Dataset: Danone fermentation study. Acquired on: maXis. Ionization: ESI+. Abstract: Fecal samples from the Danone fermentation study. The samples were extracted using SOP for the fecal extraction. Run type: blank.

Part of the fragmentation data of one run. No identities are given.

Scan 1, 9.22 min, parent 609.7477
609.7500/100
184.8906/17
87.0439/16
200.9525/14
337.1078/13
117.0933/8
226.9538/8
607.4119/8
572.3475/7
336.9261/7
467.8377/7
590.0493/7
175.1316/7
270.9710/7
472.9026/7
496.2085/6
575.3915/6
146.8460/6
216.9213/6
287.1551/6
606.4178/6
101.0789/5

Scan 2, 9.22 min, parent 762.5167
762.5139/100
226.9519/31
430.9148/17
99.0811/12
380.2589/11
759.5200/10
352.8018/10
740.0032/9
158.9636/8
727.4711/7
758.8570/7
284.8197/7
740.5123/7
563.3823/6
525.3558/6
760.0963/6
115.0749/6
218.9215/6
302.8276/6
679.4549/6
371.2461/6
286.8568/6

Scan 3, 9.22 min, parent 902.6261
902.6288/100
226.9518/35
898.9343/18
158.9639/18
430.9120/13
900.1482/12
899.9648/12
587.5512/10
899.6240/10
899.2751/9
866.0206/7
880.2986/7
732.6364/7
90.9772/6
294.9355/5
899.7103/5
899.1028/5
880.9650/5
817.5342/5
879.1011/5
787.6670/5
628.1004/4

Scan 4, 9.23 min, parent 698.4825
226.9544/100
362.9257/42
694.9813/27
158.9642/26
284.8173/23
695.4775/21
337.1062/21
462.8766/20
696.5030/20
696.2411/17
184.8873/16
326.9021/16
694.7408/16
679.4379/16
679.9395/16
695.7021/16
637.4445/16
696.1594/15
129.9800/15
270.9696/14
680.4613/14
695.9391/14

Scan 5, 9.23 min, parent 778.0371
778.0386/100
775.5557/7
157.1239/6
226.9508/6
200.9571/4
776.0602/4
775.0565/4
776.5255/3
418.7740/2
488.7848/2
273.0509/2
347.2011/2
215.1390/2
690.8665/2
367.2876/2
498.9145/2
158.9615/2
733.0045/2
774.1809/2
198.9192/2
392.9502/2
321.8647/2

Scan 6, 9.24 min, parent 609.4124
609.4164/100
184.8889/6
472.8971/5
607.3264/3
404.9038/3
429.7826/3
588.8942/3
275.8799/3
107.9692/3
216.1508/3
200.9577/3
242.1962/2
606.3588/2
284.0505/2
456.8456/2
118.0971/2
583.9050/2
596.8871/2
175.1031/2
226.9463/2
559.8677/2

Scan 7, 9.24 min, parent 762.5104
762.5159/100
226.9511/20
760.0358/10
739.5101/8
352.7992/7
235.1581/6
760.5281/6
90.9771/6
711.4730/6
87.0475/6
748.8497/6
362.9294/5
184.8919/5
706.1285/5
758.5022/5
447.2976/5
503.3170/4
741.0141/4
430.9146/4
530.8304/4
554.3800/4
740.0093/4

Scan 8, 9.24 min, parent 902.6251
902.6216/100
226.9533/15
899.9519/7
158.9606/6
900.6583/6
880.6089/5
880.2910/5
899.2474/5
362.9219/4
587.5557/4
898.9443/4
900.2863/4
873.5867/3
899.6791/3
900.1505/3
874.1049/3
430.9107/3
566.8839/3
732.6564/3
873.0783/2
218.9264/2
498.9096/2

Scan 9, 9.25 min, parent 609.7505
609.7506/100
117.0923/5
184.8886/2
158.9631/2
606.3632/2
606.4158/2
336.9326/2
226.9435/2
203.1235/2
186.8907/2
81.0301/2
291.1942/2
216.9191/2
244.1654/2
247.8285/2
229.1496/1

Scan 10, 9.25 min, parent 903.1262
903.1275/100
226.9508/15
901.1563/8
900.1412/7
899.2710/5
430.9145/4
900.2822/4
899.6205/3
566.8860/3
362.9250/3
117.0904/3
158.9646/3
587.5582/3
873.6025/3
899.7715/3
900.6433/3
880.2831/2
880.6028/2
899.9865/2
822.5845/2
792.0433/2
391.0082/2

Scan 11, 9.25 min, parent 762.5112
762.5140/100
760.5439/9
226.9529/7
352.8100/6
760.0233/6
81.0317/6
101.0707/5
727.4807/5
724.0017/4
710.5029/4
362.9268/3
447.2964/3
739.4996/3
727.9720/3
525.3540/3
718.4859/3
158.9622/3
284.8229/3
603.3930/3
352.8966/3
409.2550/3
430.9141/3

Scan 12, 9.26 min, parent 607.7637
605.4226/100
81.0321/76
336.9337/62
184.8887/59
605.3763/58
247.8358/57
604.4140/53
320.8688/52
233.1765/48
101.1001/43
200.9463/40
562.0306/37
446.0145/36
186.1234/35
605.0481/35
225.0293/34
362.9248/34
384.0194/34
331.1988/33
351.2240/33
107.9656/32

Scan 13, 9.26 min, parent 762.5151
762.5104/100
760.0394/14
226.9536/9
760.5312/6
101.0732/6
362.9286/6
740.0157/5
352.7987/5
158.9632/5
157.1230/5
302.2009/4
430.9151/4
456.8443/4
739.5226/3
363.9163/3
727.9690/3
759.4216/3
759.4786/3
90.9756/3
624.7589/3
215.1652/3
690.2396/3

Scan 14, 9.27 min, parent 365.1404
90.9773/100
226.9495/68
158.9634/38
243.0998/15
184.8891/15
362.2245/9
363.2518/9
340.0866/8
80.9456/8
252.8772/7
321.1365/7
363.1855/6
161.0200/6
250.8803/5
363.0853/5
298.9712/5
228.9574/5

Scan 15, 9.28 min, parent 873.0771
873.0807/100
226.9493/13
870.0999/13
430.9137/10
849.5771/9
566.8873/8
870.6124/8
850.0768/6
850.5748/5
843.5536/4
157.1046/3
871.1108/3
362.9288/3
821.5547/3
844.0590/3
243.9388/3
498.9041/3
871.0848/3
158.9638/3
851.0802/3
634.8754/2
81.0328/2

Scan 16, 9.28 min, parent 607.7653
117.0926/100
200.9549/70
604.3953/63
605.3801/47
226.9406/45
118.0957/44
604.4368/42
90.9803/41
603.4214/37
339.0398/35
175.1300/34
404.9109/31
497.3841/31
184.9007/30
565.0156/29
531.5809/28
603.8157/28

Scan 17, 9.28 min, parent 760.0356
756.5110/100
756.9904/89
757.4982/68
226.9492/64
760.0260/31
740.0184/30
758.0280/30
186.1234/28
758.4955/27
739.5173/22
81.0361/21
612.4194/20
467.3210/19
679.4460/18
733.5063/17
553.3617/17
158.9633/15
525.3462/15
728.4655/15
175.1285/14
525.3758/14
215.1673/14

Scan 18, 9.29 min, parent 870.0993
849.5750/100
226.9497/96
158.9643/75
850.0742/70
430.9090/43
850.5807/42
87.0425/31
362.9245/31
566.8878/25
593.2830/22
90.9762/20
634.8737/20
327.2028/20
866.0732/19
867.5727/19
329.1936/18
786.0143/18
785.5024/18
866.6052/17
566.9478/16
533.2613/16
802.9968/15

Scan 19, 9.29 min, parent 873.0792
873.0812/100
870.1005/10
226.9516/10
870.5981/10
850.0873/8
871.1076/8
849.5750/5
850.5822/4
362.9264/3
843.5615/2
844.0403/2
566.8787/2
821.0401/2
430.9081/2
158.9652/2
203.1275/2
216.9231/1
820.5430/1
859.5637/1
870.0152/1
844.5832/1
871.3203/1

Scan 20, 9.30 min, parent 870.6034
226.9498/100
850.0861/77
870.6104/61
849.5733/50
158.9648/26
850.5815/24
430.9086/22
820.5529/19
867.0850/17
184.8898/15
822.0621/15
867.6003/14
87.0436/14
867.7109/13
566.8915/12
255.1570/12
525.3683/11
302.2214/11
417.2482/11
868.1540/11
559.3685/10
593.2633/10

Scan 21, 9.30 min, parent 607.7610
605.4028/100
216.9243/56
184.8910/54
175.1331/46
186.1282/45
248.1708/44
302.2095/44
602.7365/42
604.4155/42
200.9545/37
117.0902/36
429.2810/30
87.0459/28
286.1516/28
305.8696/28
336.9157/26
554.4679/26
584.3188/26
588.4248/25
604.9054/25
490.7807/23

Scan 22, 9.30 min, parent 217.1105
80.9485/100
82.9478/18
120.9857/17
90.9771/15

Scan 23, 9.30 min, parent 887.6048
887.5980/100
226.9502/34
864.5926/21
302.2054/17
158.9671/17
216.9179/16
430.9151/14
215.1450/13
175.1328/13
849.5350/12
320.8559/12
352.8085/11
117.0879/10
243.9380/10
845.8047/10
865.0953/10
515.9009/9
879.0789/9
885.1328/9
198.1214/9
379.9140/9
396.8077/8

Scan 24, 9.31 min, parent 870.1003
849.5775/100
850.0754/55
870.1052/50
226.9519/44
850.5826/38
87.0455/19
258.1651/18
866.5920/14
851.0632/12
820.5769/11
866.0713/10
566.8751/10
430.9176/10
158.9631/9
200.1227/9
498.8994/8
203.1248/8
362.9168/8
827.5955/7
313.1963/7
868.3519/7
867.5537/7

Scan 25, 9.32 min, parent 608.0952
117.0880/100
605.3826/77
337.1049/71
184.8926/62
248.1637/58
606.4318/55
445.2850/46
226.9484/43
267.1744/37
157.1030/36
302.2108/36
544.0842/35

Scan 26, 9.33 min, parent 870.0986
849.5766/100
850.0776/94
226.9522/68
870.1028/53
850.5701/48
87.0432/31
820.5536/20
851.0698/19
821.0520/16
341.1879/12
765.4884/10
313.1969/10
430.9126/10
566.8865/10
362.9247/9
867.0847/9
346.7969/9
198.1127/8
457.2807/8
827.0749/8
213.1111/8
826.5588/8

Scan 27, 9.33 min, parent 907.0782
903.1259/100
903.6268/58
902.6235/46
873.0857/23
872.5792/20
904.1326/18
873.5823/13
226.9533/11
904.6401/9

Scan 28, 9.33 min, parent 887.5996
887.6009/100
226.9542/29
352.8013/17
362.9279/17
158.9696/17
884.9172/16
700.4749/14
865.1053/13
885.1089/13
87.0456/12
806.8867/12
583.8713/11
284.8158/10
359.2436/10
848.9862/10
884.4839/10
339.0905/10
388.8544/10
847.9009/10
310.9736/10
330.2599/10
344.8754/10

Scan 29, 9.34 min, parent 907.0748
903.1261/100
903.6279/62
902.6247/51
904.1279/35
873.0784/25
872.5772/25
873.5809/15
226.9512/13
904.6313/7
874.0789/6
905.1284/5
430.9193/4

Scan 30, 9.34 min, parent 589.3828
587.5469/100
589.3860/77
226.9517/13
184.8883/9
216.9333/8
342.2335/6
354.8987/6
320.8696/6
456.8392/6
252.8769/5
353.9137/5
248.9549/5
162.9971/4
489.0835/4
584.8114/4
218.9194/4
213.0235/4

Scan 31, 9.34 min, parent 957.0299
872.5710/100
953.1192/64
226.9513/62
873.0763/59
952.6141/44
873.5907/33
158.9641/27
243.9456/27
874.0844/23
953.6241/23
430.9265/22
954.1248/19
447.9183/17
498.8929/15
880.9391/15
99.9406/14
954.6600/14
937.1266/14
922.6394/13
872.4842/12
940.2022/12
173.0278/12

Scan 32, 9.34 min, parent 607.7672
605.4073/100
604.4092/95
186.1247/92
184.8866/38
604.4619/38
226.9490/27
575.4111/27
596.0548/27
226.9716/24
221.1357/23
401.9544/23
550.9245/23
337.0941/23
593.3927/23
156.0942/22
267.1765/22
413.0717/22
604.5961/22
605.0687/22
413.7583/21
541.0674/21
590.0437/21

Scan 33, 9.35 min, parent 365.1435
90.9765/100
226.9506/90
158.9606/58
363.2483/33
226.9265/17
243.1107/17
252.8922/13
229.0028/8
263.9503/7
314.3248/7
166.7939/6
151.0914/6
162.9914/6
229.0450/5
184.1915/5
184.8769/5
180.9184/5
191.0536/4
227.1269/4
244.0900/4
270.8800/4
295.0811/4

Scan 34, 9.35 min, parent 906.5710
903.1279/100
902.6260/95
903.6288/53
873.0754/32
904.1329/29
872.5793/26
873.5823/21
904.6349/15
226.9526/10
874.0864/8
902.1000/6
430.9179/5
158.9671/5

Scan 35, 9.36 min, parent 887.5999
887.5972/100
226.9511/60
885.6151/23
287.1850/18
884.1373/16
87.0436/15
884.7589/15
864.0762/15
284.8102/14
420.8918/12
90.9784/11
568.4287/11
216.9250/10
539.2496/10
557.0766/10
792.7327/10
284.9814/10
362.9308/10
802.8125/10
861.2393/10
590.9437/10
793.9901/10

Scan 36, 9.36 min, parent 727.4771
727.4718/100
685.4326/34
226.9528/33
725.4924/28
725.7968/25
158.9640/24
420.8911/24
422.8752/21
725.1487/21
725.8458/17
216.9261/17
337.1015/15
352.9079/15
724.8110/14
362.9335/12
709.9863/12
488.7465/11
723.4887/11
720.9257/10
724.7501/10
704.4109/10
294.9388/10

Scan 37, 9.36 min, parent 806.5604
226.9520/100
806.5515/63
362.9286/34
498.9033/30
158.9611/24
804.2152/19
430.9097/19
803.2269/17
90.9809/17
764.8506/17
294.9377/16
783.1885/16
216.9234/14
768.5234/14
530.8983/12
200.9525/11
352.7978/11
603.2346/11
492.8803/10
361.2430/10
793.7933/10
184.8846/10

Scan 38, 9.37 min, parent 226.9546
90.9770/100
158.9635/31
97.1007/4

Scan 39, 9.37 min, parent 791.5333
791.5330/100
226.9541/68
764.8676/34
488.7792/33
488.8740/31
216.9268/30
765.1985/29
789.0533/28
789.5747/20
252.8844/18
757.4927/18
787.5364/18
82.9443/18
189.0933/18
200.9525/18
243.9454/18
770.5151/17
768.5338/17
215.0425/16
275.9261/16
624.8359/16
756.9896/16

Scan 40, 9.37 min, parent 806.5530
806.5573/100
226.9493/80
498.9128/30
765.2064/24
430.9151/22
158.9648/19
802.8641/17
783.1884/14
365.1349/14
90.9791/13
362.9226/13
200.9574/13
469.9289/13
783.8520/13
600.9394/10
793.7626/10
338.1125/10
802.2112/10
574.2657/10
294.9389/9
364.9277/9
396.7604/9

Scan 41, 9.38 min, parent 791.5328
791.5289/100
226.9522/17
789.5571/17
765.1984/13
789.0558/11
768.5238/10
747.5027/9
764.8403/9
320.8620/8
420.8916/8
757.5054/7
556.8567/7
158.9611/7
184.8868/6
756.4865/6
216.9195/5
788.8942/5
787.5335/5
498.8994/5
556.7524/5
739.5104/5
748.5004/5

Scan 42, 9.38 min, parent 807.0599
807.0591/100
226.9508/40
805.5384/28
158.9631/18
804.5773/17
804.0846/15
362.9218/13
298.9676/13
216.9195/12
430.9054/12
803.2151/11
200.9505/11
296.1794/10
466.9298/10
805.3261/10
226.8741/10
447.0281/8
503.9200/8
803.7299/8
87.0476/8
803.5311/8
437.1622/7

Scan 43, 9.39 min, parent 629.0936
226.9509/100
629.0974/77
90.9765/52
184.8905/21
326.8796/20
609.4144/19
609.7501/18
608.7436/16
610.0911/15
612.4122/15
227.9612/14
462.8542/13
626.9138/13
294.9449/12
626.3912/12
118.1060/11
627.4890/11
108.0876/10
158.9625/10
462.9216/10
340.3621/9
518.8752/9

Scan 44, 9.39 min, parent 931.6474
226.9509/100
931.6472/72
903.1319/28
902.6176/27
362.9448/22
420.8802/19
352.8099/19
352.8959/18
158.9648/18
90.9785/15
587.5654/15
844.0641/13
626.8287/13
284.8210/12
353.8035/12
554.8833/12
907.6119/12
175.1334/11
270.8690/11
394.9005/11
624.8269/11
287.3302/10

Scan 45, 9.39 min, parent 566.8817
226.9512/100
362.9293/62
158.9677/28
430.9162/23
90.9776/22
310.3069/15
294.9460/15
282.2789/15
309.3381/11
311.3096/10
563.3797/10
431.9117/9
174.9362/8
332.1203/7
272.1804/7
338.1195/7
282.2422/7
227.9588/6
265.9634/6
565.0474/6
527.3894/6
281.2842/6

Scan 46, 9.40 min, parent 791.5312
791.5340/100
226.9474/20
768.5334/10
420.8855/10
789.0480/9
764.5367/9
769.0300/7
789.5602/7
789.3157/7
488.8806/6
765.2026/6
764.8571/6
556.8669/6
788.5389/5
99.0802/5
227.9562/5
235.1584/5
171.1423/4
756.4927/4
757.0034/4
216.9183/4
635.3322/4

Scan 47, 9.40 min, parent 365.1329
365.1348/100
158.9641/24
226.9512/22
90.9753/13
363.2477/6
184.8869/3
298.9728/2
363.1759/2
244.9676/2
183.1906/2
253.1019/1
108.9871/1
304.2388/1
252.8808/1
299.1227/1
227.9563/1
157.0412/1

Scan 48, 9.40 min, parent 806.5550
806.5577/100
226.9503/51
783.5334/14
158.9621/10
498.8983/9
430.9216/8
802.5560/7
216.9193/7
804.5900/7
782.8693/6
803.2161/6
87.0441/6
362.9203/6
352.8111/5
759.5203/5
273.1410/5
227.9519/5
726.1661/5
764.5303/5
258.1652/4
735.4573/4
641.1747/4

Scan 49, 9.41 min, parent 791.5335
791.5330/100
226.9538/13
789.5604/12
764.8513/8
789.0521/8
769.0317/7
756.4965/5
158.9608/5
184.8882/5
488.8749/5
216.9210/5
320.8654/5
765.5252/5
739.4975/5
765.1937/4
756.9719/4
768.5304/4
362.9421/3
764.4756/3
556.8627/3
747.4899/3
787.5549/3

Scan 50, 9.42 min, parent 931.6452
931.6469/100
226.9491/28
158.9639/11
216.9252/10
456.8313/8
901.5950/8
929.6691/7
928.1336/7
530.8582/6
902.5996/6
929.6187/6
352.8011/6
890.0596/6
929.1818/6
524.8171/5
218.9170/5
907.6100/5
337.1095/5
845.5685/4
894.6032/4
903.1324/4
692.8416/4

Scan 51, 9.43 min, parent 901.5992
901.6062/100
226.9501/19
430.9120/12
158.9620/11
879.0988/10
899.6257/10
362.9278/8
872.5818/7
878.5913/6
899.1108/6
880.2832/6
566.8868/6
873.0778/5
899.2765/5
899.9407/5
841.5804/4
898.9431/4
117.0943/3
815.5515/3
81.0320/3
407.0275/3
880.6024/3

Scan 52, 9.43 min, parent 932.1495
932.1509/100
930.6339/37
226.9529/35
901.5988/29
430.9123/17
158.9652/13
902.1047/10
902.6210/9
294.9321/8
903.6392/8
844.0602/7
354.8962/7
456.8341/7
467.3577/7
903.1141/6
913.1672/6
216.9293/6
458.9659/6
187.1379/6
326.8696/6
930.1663/6
101.0642/5

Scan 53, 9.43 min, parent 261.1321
261.1302/100
90.9766/11
183.8267/3
179.1099/2
221.1458/2
149.0824/2
211.9866/2

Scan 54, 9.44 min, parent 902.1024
902.1052/100
226.9495/10
899.1339/9
899.6187/8
430.9155/7
880.6052/5
158.9659/5
878.5958/5
362.9271/5
900.1278/5
879.1210/4
880.9603/4
814.5480/4
899.9551/3
87.0468/3
880.1000/3
566.8888/3
857.5859/3
879.6052/3
899.2955/2
880.2849/2
899.7309/2

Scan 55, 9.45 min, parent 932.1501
932.1489/100
226.9530/48
930.6346/42
901.6129/16
158.9581/12
902.1068/10
902.5905/8
929.6893/7
320.8582/6
879.5956/6
261.1414/6
488.8990/6
928.6608/5
352.8887/5
903.1154/5
895.0973/4
117.0959/4
353.8021/4
466.3110/4
362.9310/4
488.7732/4
875.8971/4

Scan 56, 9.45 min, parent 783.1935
783.1964/100
779.5202/23
764.5233/19
226.9488/18
764.2108/17
781.2139/16
764.1691/15
764.8647/15
781.5271/15
87.0438/14
763.0136/14
429.2891/12
781.6411/12
447.8907/11
297.9819/11
780.5656/11
669.5547/10
448.8206/9
472.8093/9
439.2940/9
781.3098/9
222.9910/9

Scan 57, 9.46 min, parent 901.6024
901.6015/100
899.6241/11
899.1274/10
226.9527/9
878.5958/9
879.0941/8
879.6028/5
880.6121/4
430.9099/3
898.9531/3
87.0426/3
566.8956/3
158.9633/2
498.9066/2
880.2582/2
362.9252/2
899.2810/2
872.5963/2
849.5745/1
821.0526/1
897.5336/1
873.0612/1

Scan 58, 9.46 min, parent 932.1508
932.1569/100
901.6129/28
930.6357/27
902.0977/19
226.9520/17
930.1615/7
902.5955/6
929.1564/5
216.9225/5
420.8858/4
430.9098/4
928.1084/4
929.6433/3
158.9675/3
929.6828/3
294.9415/3
587.5529/3
437.1836/3
760.8116/3
880.1324/3
894.8323/3
487.3351/3

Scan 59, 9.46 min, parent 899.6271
879.1001/100
878.6001/90
226.9528/83
899.6179/52
879.6064/51
87.0433/35
362.9344/32
880.0949/31
880.5996/31
430.9200/25
227.9553/20
806.5569/20
856.1007/19
216.9226/18
90.9773/18
850.0972/15
896.5975/15
598.8400/15
894.6400/14
897.3062/14
566.8937/14
747.1407/12

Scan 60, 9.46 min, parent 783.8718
783.8692/100
764.1929/36
226.9491/28
781.5712/27
158.9628/25
781.8773/23
764.5361/22
782.2047/22
780.5265/21
781.1906/16
781.5257/14
90.9768/14
718.6679/14
733.9933/14
764.8743/13
320.8607/13
447.9101/13
777.5437/13
218.9194/13
252.8797/12
713.2440/12
321.9978/11

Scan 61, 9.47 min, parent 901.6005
901.6027/100
879.0999/9
899.6144/9
899.1239/9
878.5988/7
226.9510/5
879.6041/4
430.9134/3
899.2729/2
898.9447/2
880.6035/2
881.2841/2
87.0433/2
362.9326/2
856.1025/1
880.0792/1
899.2031/1
587.5551/1
158.9650/1
899.9596/1
872.5660/1
873.0920/1

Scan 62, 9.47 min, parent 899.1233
878.5965/100
899.1216/95
879.5967/81
879.0986/72
226.9556/70
87.0435/53
880.1112/30
850.0889/24
849.5599/22
895.6083/22
261.1714/22
430.9129/21
203.1280/20
566.8895/19
850.5774/17
624.8511/15
258.1777/15
705.4569/15
588.5516/14
692.8417/14
896.1075/14
589.3804/14

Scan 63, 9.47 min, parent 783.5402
783.5327/100
158.9649/30
226.9518/28
87.0447/27
764.8539/26
779.5144/25
430.9184/21
781.1965/20
781.5510/16
781.8753/13
780.5192/11
764.1923/10
362.9305/10
763.8485/10
764.5133/10
200.1215/9
764.0359/9
583.8965/9
216.9230/8
781.4699/8
516.9651/8
720.6592/8
